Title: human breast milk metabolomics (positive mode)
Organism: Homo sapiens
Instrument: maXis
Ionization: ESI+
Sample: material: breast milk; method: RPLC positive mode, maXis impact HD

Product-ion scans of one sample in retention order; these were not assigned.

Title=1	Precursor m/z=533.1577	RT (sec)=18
# mass/charge	rel. int.
191.039	999
362.097	931
200.045	833
272.066	669
353.092	608
263.061	490
281.071	389
182.034	386
321.050	289
279.040	278
//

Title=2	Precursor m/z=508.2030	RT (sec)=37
# mass/charge	rel. int.
120.081	999
166.087	697
121.086	114
365.100	100
131.051	94
85.029	90
167.088	90
163.062	66
99.048	56
297.051	56
//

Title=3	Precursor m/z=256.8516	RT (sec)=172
# mass/charge	rel. int.
102.092	999
145.050	705
123.117	572
202.107	503
128.108	210
103.097	181
99.044	163
95.085	156
203.111	144
104.094	114
//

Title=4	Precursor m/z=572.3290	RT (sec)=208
# mass/charge	rel. int.
183.150	999
110.072	703
184.153	639
365.205	588
282.180	466
211.146	451
252.111	300
414.240	283
205.119	276
448.227	259
//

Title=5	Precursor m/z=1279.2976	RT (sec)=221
# mass/charge	rel. int.
1279.292	999
286.175	490
211.143	305
287.179	222
168.063	185
143.125	179
858.398	176
1043.482	174
204.088	168
1108.651	168
//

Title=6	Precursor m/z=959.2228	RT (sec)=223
# mass/charge	rel. int.
286.177	999
183.150	221
211.145	164
287.180	140
189.123	116
858.899	113
102.056	66
385.248	66
184.153	56
859.427	55
//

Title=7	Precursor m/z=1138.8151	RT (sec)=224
# mass/charge	rel. int.
286.177	999
287.180	284
183.150	228
211.145	207
189.125	152
233.166	134
288.185	96
1067.518	72
385.241	63
86.098	62
//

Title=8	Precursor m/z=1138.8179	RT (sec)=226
# mass/charge	rel. int.
286.176	999
211.144	420
287.179	338
183.151	219
233.164	218
261.156	208
332.198	146
197.130	132
86.094	99
286.217	96
//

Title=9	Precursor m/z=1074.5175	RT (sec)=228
# mass/charge	rel. int.
286.177	999
211.145	232
287.179	172
183.150	135
212.147	95
189.124	90
385.247	82
86.096	42
839.844	36
979.126	36
//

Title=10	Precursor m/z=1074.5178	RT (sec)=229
# mass/charge	rel. int.
286.176	999
211.145	420
183.150	391
287.179	333
189.126	150
903.867	106
197.130	100
774.682	92
244.097	86
385.246	75
//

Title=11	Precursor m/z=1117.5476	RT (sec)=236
# mass/charge	rel. int.
286.177	999
287.177	308
204.087	234
974.443	211
183.152	172
760.853	170
675.337	163
221.093	158
612.692	158
923.604	158
//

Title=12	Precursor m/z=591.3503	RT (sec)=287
# mass/charge	rel. int.
278.191	999
279.194	225
233.134	193
117.071	53
191.086	39
91.054	35
155.086	35
234.133	26
105.071	26
//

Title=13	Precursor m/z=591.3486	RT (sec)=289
# mass/charge	rel. int.
278.191	999
233.132	320
279.193	301
218.112	119
318.961	108
117.070	105
191.085	77
349.813	70
532.915	66
456.909	63
//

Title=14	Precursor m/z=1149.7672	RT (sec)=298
# mass/charge	rel. int.
226.117	999
129.103	879
183.149	662
211.145	607
436.259	549
144.063	524
120.079	490
136.078	487
847.461	405
598.296	402
//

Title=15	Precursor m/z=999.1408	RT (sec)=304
# mass/charge	rel. int.
226.119	999
183.148	887
110.070	682
323.173	612
211.143	477
354.175	457
356.196	422
309.152	398
181.096	348
136.076	343
//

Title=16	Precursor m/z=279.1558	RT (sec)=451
# mass/charge	rel. int.
149.024	999
117.071	122
121.028	118
165.067	117
150.063	94
191.089	87
150.026	79
46.904	75
204.077	74
179.088	73
//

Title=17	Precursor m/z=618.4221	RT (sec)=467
# mass/charge	rel. int.
291.233	999
247.206	879
618.424	768
205.116	686
413.969	663
436.852	544
89.057	529
146.982	522
371.982	522
540.009	522
//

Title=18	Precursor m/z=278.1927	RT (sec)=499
# mass/charge	rel. int.
149.024	999
191.083	218
155.092	152
121.029	147
137.032	117
203.090	113
218.108	113
105.072	110
95.088	107
179.093	106
//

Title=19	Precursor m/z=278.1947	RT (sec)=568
# mass/charge	rel. int.
149.026	999
201.048	161
121.030	138
202.056	121
219.068	113
218.116	108
205.112	106
117.075	92
109.106	79
219.116	79
//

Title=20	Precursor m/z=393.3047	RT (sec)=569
# mass/charge	rel. int.
149.027	999
393.304	333
150.029	151
184.897	130
121.029	109
158.966	90
391.257	70
261.221	66
90.981	60
151.032	60
//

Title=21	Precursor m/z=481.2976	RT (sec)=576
# mass/charge	rel. int.
481.295	999
107.970	155
103.077	117
221.190	107
262.197	107
415.283	107
242.849	105
205.084	104
133.094	102
237.069	100
//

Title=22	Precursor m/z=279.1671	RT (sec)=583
# mass/charge	rel. int.
149.028	999
150.032	374
121.032	356
201.052	190
218.112	159
233.139	155
129.074	140
191.089	130
217.107	124
117.076	115
//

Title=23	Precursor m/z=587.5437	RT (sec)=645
# mass/charge	rel. int.
587.545	999
148.981	170
585.421	132
346.208	97
351.145	97
529.454	96
307.983	94
546.992	94
284.815	92
315.186	92
//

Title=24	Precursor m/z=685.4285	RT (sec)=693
# mass/charge	rel. int.
685.428	999
609.385	32
496.262	27
610.385	24
665.448	24
497.261	23
158.095	19
226.948	17
227.203	16
214.115	16
//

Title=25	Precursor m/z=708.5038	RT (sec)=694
# mass/charge	rel. int.
607.385	999
495.262	871
551.322	774
663.444	718
552.324	573
608.385	381
496.265	356
664.450	260
439.194	167
665.446	150
//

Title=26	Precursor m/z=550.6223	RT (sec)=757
# mass/charge	rel. int.
550.614	999
208.138	173
282.285	168
361.160	161
494.417	140
547.507	138
140.849	133
239.232	131
327.220	131
310.013	124
//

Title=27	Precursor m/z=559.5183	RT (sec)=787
# mass/charge	rel. int.
559.518	999
88.053	126
205.099	108
343.235	102
172.098	99
457.288	98
389.447	97
282.096	95
109.102	94
102.131	91
//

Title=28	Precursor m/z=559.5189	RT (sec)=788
# mass/charge	rel. int.
559.520	999
321.170	111
395.124	96
310.120	92
557.254	92
557.455	83
557.391	80
515.325	78
186.112	76
517.071	74
//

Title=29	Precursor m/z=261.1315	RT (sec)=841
# mass/charge	rel. int.
261.131	999
133.062	162
206.118	151
179.103	141
259.109	131
149.064	117
183.094	115
122.058	112
78.101	98
81.072	94
//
